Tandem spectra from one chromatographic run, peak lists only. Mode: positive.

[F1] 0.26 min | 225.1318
62.982(2),72.973(1)
80.948(28),82.945(6)
91.122(1),96.922(94)
98.919(100),104.992(9)
106.951(1),116.992(2)
127.135(1),137.068(7)
138.053(7),164.931(21)
167.031(2),180.075(3)
194.091(2),207.111(7)

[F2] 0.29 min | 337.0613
61.974(1),62.982(4)
72.081(2),77.969(1)
80.948(3),82.945(1)
132.003(20),134.019(2)
138.052(8),146.019(7)
160.034(3),162.050(1)
164.029(4),174.014(1)
175.045(10),178.009(6)
182.042(2),189.061(2)
190.009(1),191.077(1)
203.041(1),203.076(15)
204.024(30),205.027(1)
217.056(8),221.053(2)
221.087(7),233.051(6)
235.067(2),247.066(7)
261.046(4),265.065(1)
279.056(19),280.059(1)
293.071(1),337.061(100)

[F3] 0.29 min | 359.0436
62.982(9),80.948(2)
132.003(10),134.019(4)
138.052(5),146.019(5)
160.034(3),175.045(2)
178.009(1),189.061(2)
199.990(19),204.024(12)
226.006(4),228.022(1)
241.017(1),243.033(2)
255.032(9),257.048(8)
269.048(58),270.051(2)
271.064(2),283.027(2)
287.059(17),288.063(1)
301.038(13),313.037(2)
315.053(5),341.034(2)
359.044(100)

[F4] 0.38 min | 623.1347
56.965(2),164.023(1)
199.074(5),217.086(2)
225.055(16),231.066(2)
243.065(23),251.033(1)
261.076(5),269.045(11)
287.055(47),288.056(2)
305.065(17),331.045(100)
332.048(7),349.056(6)

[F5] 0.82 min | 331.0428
52.071(3),56.965(35)
70.068(4),74.975(4)
75.096(3),125.107(8)
142.018(6),146.013(4)
149.014(3),164.023(6)
180.926(4),182.033(4)
197.059(4),199.075(25)
200.022(6),217.087(14)
225.055(63),243.064(70)
251.035(5),261.075(5)
269.045(39),287.055(100)
305.064(28),331.045(46)

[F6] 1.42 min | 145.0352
78.997(1),84.960(14)
97.007(8),102.970(3)
104.009(1),118.065(12)
120.981(1),122.019(100)
145.035(1)

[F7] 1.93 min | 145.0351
84.960(15),97.008(11)
102.970(4),104.008(2)
120.981(3),122.019(100)

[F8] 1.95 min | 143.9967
56.965(2),71.952(1)
78.997(2),84.960(100)
97.008(17),102.013(1)
102.948(2),102.970(23)
120.023(40),120.981(12)
121.027(1),121.966(1)
122.019(64),130.165(1)

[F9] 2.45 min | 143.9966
56.965(2),60.958(2)
60.987(1),71.952(1)
78.997(2),84.960(100)
97.007(27),98.096(1)
102.013(2),102.970(25)
116.001(1),120.023(59)
120.981(11),121.027(1)
121.145(1),121.966(2)
122.019(81),138.991(1)
143.997(1)

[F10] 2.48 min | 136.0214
79.055(4),81.070(3)
91.054(11),93.070(4)
107.049(5),109.065(4)
136.021(100)

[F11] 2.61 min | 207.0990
84.960(100),102.970(22)
143.997(39),152.109(5)
207.100(37)

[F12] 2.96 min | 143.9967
53.039(1),56.965(1)
59.921(1),60.958(3)
78.997(3),84.960(97)
90.935(1),97.008(29)
102.013(2),102.970(24)
119.996(1),120.024(58)
120.981(9),121.027(2)
121.966(2),122.019(100)
137.091(1)

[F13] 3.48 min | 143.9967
56.965(2),60.958(4)
62.929(1),78.997(2)
79.018(5),84.960(80)
88.023(2),97.008(28)
102.012(1),102.970(21)
104.008(2),117.924(1)
120.023(52),120.980(8)
121.966(5),122.019(100)
134.012(1)

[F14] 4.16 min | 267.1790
83.022(14),207.146(17)
225.112(4),249.115(2)
267.179(100)

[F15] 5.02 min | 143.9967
56.965(9),60.958(7)
61.928(1),62.929(14)
70.013(9),78.998(2)
79.018(56),84.960(51)
88.023(51),97.008(20)
102.970(14),103.956(7)
120.023(32),120.965(7)
120.981(7),121.966(90)
122.019(100)

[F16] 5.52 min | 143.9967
56.965(10),60.958(7)
60.961(2),61.928(1)
62.929(14),70.013(10)
79.018(43),84.960(52)
88.023(28),91.912(2)
97.007(15),102.970(15)
103.054(2),103.955(4)
120.024(26),120.965(13)
120.981(4),121.966(100)
122.019(92),134.012(2)

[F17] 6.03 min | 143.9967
56.965(7),60.958(11)
62.929(19),70.013(3)
79.018(69),84.960(51)
88.023(51),97.007(8)
102.970(13),103.956(7)
120.023(19),120.965(8)
120.981(3),121.966(100)
122.019(63)

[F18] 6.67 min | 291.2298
81.070(8),91.125(6)
93.070(11),95.085(9)
107.086(10),121.101(12)
291.229(100)

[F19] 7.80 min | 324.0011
50.901(4),107.058(9)
129.933(7),158.959(10)
161.009(5),181.952(7)
196.998(9),198.954(25)
212.968(11),238.000(6)
239.008(18),264.988(100)
281.991(10),282.997(8)
319.240(5),324.002(17)

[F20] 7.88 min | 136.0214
70.942(3),79.055(3)
91.054(3),91.910(3)
93.070(3),94.899(3)
107.085(4),109.076(3)
121.088(3),136.021(100)

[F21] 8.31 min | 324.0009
64.090(3),80.948(7)
104.898(5),105.042(5)
107.058(6),158.959(10)
167.972(4),181.951(16)
182.996(6),195.967(5)
196.938(8),196.998(19)
198.954(20),212.969(21)
222.951(4),238.000(7)
239.009(21),264.988(100)
282.997(7),306.015(5)
324.001(28)

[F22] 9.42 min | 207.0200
115.964(100),116.053(2)
116.972(2),133.975(37)
142.975(3),165.991(8)
184.001(17)

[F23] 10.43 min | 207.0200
84.946(1),88.051(1)
102.956(1),115.964(100)
116.972(6),133.975(36)
138.980(1),142.975(1)
156.991(4),165.991(5)
184.001(10)

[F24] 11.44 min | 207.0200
59.914(1),59.918(1)
115.964(100),116.972(3)
133.975(44),156.990(2)
165.991(9),177.081(1)
184.001(13)

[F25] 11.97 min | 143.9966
56.965(16),60.958(12)
61.928(6),62.929(15)
70.013(11),71.952(1)
72.938(1),79.018(85)
80.016(1),81.014(3)
84.960(100),88.023(65)
90.019(2),97.007(11)
97.028(4),98.096(3)
102.948(1),102.970(25)
103.955(8),104.009(1)
116.002(1),116.972(5)
118.967(3),119.951(1)
119.968(4),120.023(15)
120.965(29),120.980(13)
121.966(76),122.019(71)
134.012(4)

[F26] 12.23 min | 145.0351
62.929(5),78.997(2)
84.960(8),97.008(10)
102.970(2),103.956(3)
104.009(2),121.966(28)
122.019(100),123.023(2)
145.035(1)

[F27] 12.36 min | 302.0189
56.901(5),70.065(34)
72.937(10),84.960(6)
90.948(12),99.948(7)
112.100(100),116.951(11)
125.960(6),132.946(6)
172.947(5),188.805(6)
229.999(6),237.908(25)
243.005(7),302.020(10)

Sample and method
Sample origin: Homo sapiens
Instrument: Q Exactive
Run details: sampling clock time: 11:15; extract: methanol-water (4:1); material: blood plasma; method: C18 positive mode Q Exactive; time: Visit1; clinical group: sleep deprivation
Project: ONR Primary - Human-Plasma
MassIVE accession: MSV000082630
